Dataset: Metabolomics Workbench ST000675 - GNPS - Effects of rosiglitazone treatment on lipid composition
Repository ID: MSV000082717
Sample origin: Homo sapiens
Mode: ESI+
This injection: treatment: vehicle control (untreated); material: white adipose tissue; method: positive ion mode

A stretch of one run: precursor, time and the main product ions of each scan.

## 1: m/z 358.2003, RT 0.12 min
358.2003:12 341.0935:100 340.0079:2 297.9935:3 256.9656:32 229.0403:4 228.0941:4 165.0714:3 152.0593:5 98.9714:2 91.0578:2

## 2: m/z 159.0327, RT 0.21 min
141.0867:15 98.9728:100 97.0622:7 71.9543:7 56.9672:2 54.9861:12

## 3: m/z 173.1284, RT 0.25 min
173.1302:4 154.9709:97 131.9532:7 113.9477:100 112.9181:17 71.9400:20 69.9637:5 69.9583:16

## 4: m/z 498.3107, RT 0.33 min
492.9521:21 492.2681:5 487.2738:17 486.9409:100 481.2678:52 459.2668:15 455.2307:7 432.2743:5 419.2018:5 415.2418:17 392.8918:6 375.1864:14 371.2097:14 331.1618:9 327.1887:15 316.1721:4 309.1762:7 300.1884:5 298.1575:4 287.1302:6 283.1650:17 265.1509:10 243.1093:4 239.1426:16 221.1314:11 219.1154:7 197.0976:6 195.1154:19 177.1040:29 175.0903:5 157.0770:4 155.0638:5 137.0546:5 133.0808:46 89.0575:25 87.0429:5

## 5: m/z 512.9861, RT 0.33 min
512.9855:100 507.3092:58 507.2715:2 504.2862:3 503.3070:12 501.9668:10 496.2972:7 495.9584:23 492.2907:2 481.2783:3 476.3190:4 463.2485:5 459.2815:10 419.2375:4 419.2142:3 415.2546:8 375.2001:6 371.2323:5 331.1752:6 327.2056:8 320.1806:2 313.8405:2 289.1646:2 283.1812:5 265.1732:3 243.1206:3 239.1461:5 221.1392:4 199.1066:2 195.1232:7 177.1110:19 175.0976:3 137.0652:3 133.0857:27 89.0607:17 87.0455:6

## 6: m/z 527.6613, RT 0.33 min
527.6583:100 522.3179:17 521.9835:41 518.8079:6 516.3081:35 510.9651:7 510.3006:4 510.2783:5 503.3068:9 478.7859:3 476.3062:5 459.2779:11 415.2497:6 371.2257:13 353.2253:2 331.1736:4 327.2008:2 309.1798:3 287.1436:3 283.1881:2 283.1736:13 265.1694:3 243.1267:4 239.1500:9 221.1393:3 219.1216:3 217.1039:3 199.0966:2 195.1268:2 177.1112:15 175.0986:3 133.0851:19 131.0702:3 111.0426:3 89.0612:16 87.0437:6

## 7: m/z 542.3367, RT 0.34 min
542.3335:100 540.6119:4 536.9921:16 536.6603:44 533.8236:4 533.3284:4 531.3223:11 530.9855:33 525.3099:14 524.8046:5 503.3068:8 476.3200:2 459.2774:10 459.2564:3 432.2769:5 415.2523:5 388.2487:5 375.1979:4 371.2238:7 344.2239:2 331.1768:3 327.2022:9 309.1902:3 283.1764:7 265.1633:3 243.1156:3 239.1480:7 221.1335:4 199.1004:4 195.1250:5 177.1104:15 155.0695:2 137.0548:3 133.0858:23 89.0603:14 87.0453:4

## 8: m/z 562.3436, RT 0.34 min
562.3404:100 556.3306:2 553.8281:78 551.3118:2 550.6572:2 545.3150:49 523.2986:2 501.2867:2 463.2548:3 459.2753:4 448.2554:2 419.2207:3 415.2563:2 375.1993:3 371.2290:4 331.1767:4 327.2009:5 287.1448:3 283.1726:3 243.1258:2 239.1477:4 221.1355:2 199.0937:2 195.1220:3 177.1111:8 155.0689:2 151.0967:2 133.0855:12 89.0622:9 87.0466:2

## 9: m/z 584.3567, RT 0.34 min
584.3549:100 576.3452:3 575.8428:68 567.3269:42 551.3006:1 545.3145:2 459.2837:2 419.2242:2 415.2476:3 375.2025:4 371.2305:3 331.1754:3 327.2025:4 287.1486:3 283.1770:4 243.1245:2 239.1496:4 221.1394:2 199.0957:2 195.1228:4 177.1122:6 175.0988:2 133.0863:13 111.0446:2 89.0616:10 87.0467:2

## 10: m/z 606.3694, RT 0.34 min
606.3657:100 597.8524:61 595.9597:1 589.3375:27 567.3232:2 503.2998:1 463.2598:1 459.2654:2 419.2271:3 415.2500:3 375.1991:1 371.2292:2 331.1749:2 327.2000:4 287.1484:2 283.1717:3 243.1265:2 239.1481:3 221.1414:2 195.1226:2 177.1120:4 175.0972:1 155.0693:1 133.0858:9 89.0620:6

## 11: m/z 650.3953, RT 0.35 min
650.3906:100 648.2310:3 641.8793:57 633.3666:28 507.2667:3 463.2513:2 331.1708:5 327.2099:2 283.1751:5 265.1624:4 177.1094:5 133.0863:9 89.0605:5

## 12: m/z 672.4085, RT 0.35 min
672.4066:100 670.1687:6 663.8947:46 655.3765:18 623.2641:5 177.1108:6 133.0849:5

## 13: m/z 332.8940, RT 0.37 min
332.8934:34 234.9165:75 136.9402:100

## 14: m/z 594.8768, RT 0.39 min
594.8788:11 586.3004:100 585.3009:9 564.2952:17 541.2556:5 496.8999:58 496.8671:3 453.2108:28 436.8506:5 431.1670:5 414.9027:17 409.1805:4 409.1600:2 398.9145:5 378.9257:9 375.2026:2 365.1581:11 336.8739:4 321.1316:23 316.9230:23 234.9122:4 233.0770:14 218.9417:7 136.9391:14 133.0873:14 131.0746:5 114.8891:4 89.0597:18

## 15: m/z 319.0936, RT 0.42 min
319.0946:100 274.9080:7 259.0012:1 237.0081:2 236.9121:4 234.9123:3 220.9988:2 220.9401:5 218.9415:2 214.8753:2 176.8753:3 160.8958:1 138.9382:13 136.9385:10 112.9001:1 94.9285:2

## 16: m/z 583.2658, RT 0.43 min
583.2744:100 297.1221:5

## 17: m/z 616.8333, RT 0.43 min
616.8312:100 608.3347:9 608.3133:29 453.2098:10 409.1770:2 365.1422:5 321.1298:1 133.0862:8

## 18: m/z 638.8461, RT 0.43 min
638.8445:100 630.3338:42 630.3041:9 585.2828:8 212.8495:8 133.0842:14 89.0634:3

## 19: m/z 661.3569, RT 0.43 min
661.3608:100 652.8476:55 652.3565:10 541.2415:4 497.2216:8 453.2016:12 133.0777:4

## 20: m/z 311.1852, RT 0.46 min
311.1844:100 294.2097:16 294.1186:57 293.2108:6 275.2070:3 257.1916:12 255.1270:28 255.1123:10 251.0588:20 250.9265:6 250.0955:12 237.1100:64 228.0196:6 209.1146:42 191.0991:23 153.0534:5 136.9389:2 135.0821:24 125.0567:8 119.0870:6 114.1034:14 114.0937:7 113.0943:12 112.8960:12 97.0669:2 83.0527:5 69.0408:14 59.0637:11

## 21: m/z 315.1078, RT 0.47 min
270.8414:6 254.9332:12 217.0417:5 203.0130:44 112.8979:12 88.1130:3 59.0643:100

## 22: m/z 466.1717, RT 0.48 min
466.1737:34 449.1424:64 393.1135:4 393.0830:100 337.0189:21

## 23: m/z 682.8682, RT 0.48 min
682.8649:100 674.3533:33 555.2892:7 541.2573:2 514.6636:7 497.2470:7 497.2259:2 133.0851:7

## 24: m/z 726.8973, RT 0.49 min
726.9044:100 718.4311:6 585.2941:5 550.8812:5 453.2139:9 89.0657:8

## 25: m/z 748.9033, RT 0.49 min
748.8967:100 740.4097:98 740.3816:31 624.7772:14 564.6390:13 371.2340:11 365.1777:9 133.0777:6

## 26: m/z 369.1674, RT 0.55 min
369.1691:100 334.2097:27 105.0667:5

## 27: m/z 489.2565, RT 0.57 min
489.2600:100 431.0936:75 120.0873:30 75.1019:24 74.1032:86

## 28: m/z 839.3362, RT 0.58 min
839.3339:17 453.1661:100 425.1360:15

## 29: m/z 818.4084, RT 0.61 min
818.4167:36 432.2364:56 415.2127:100 404.2056:8 387.1845:16 281.1338:8 267.1234:2 135.0803:3 119.0866:11

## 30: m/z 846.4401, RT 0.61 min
846.4381:19 432.2370:43 415.2104:100 281.1382:7 135.0810:4 119.0864:12
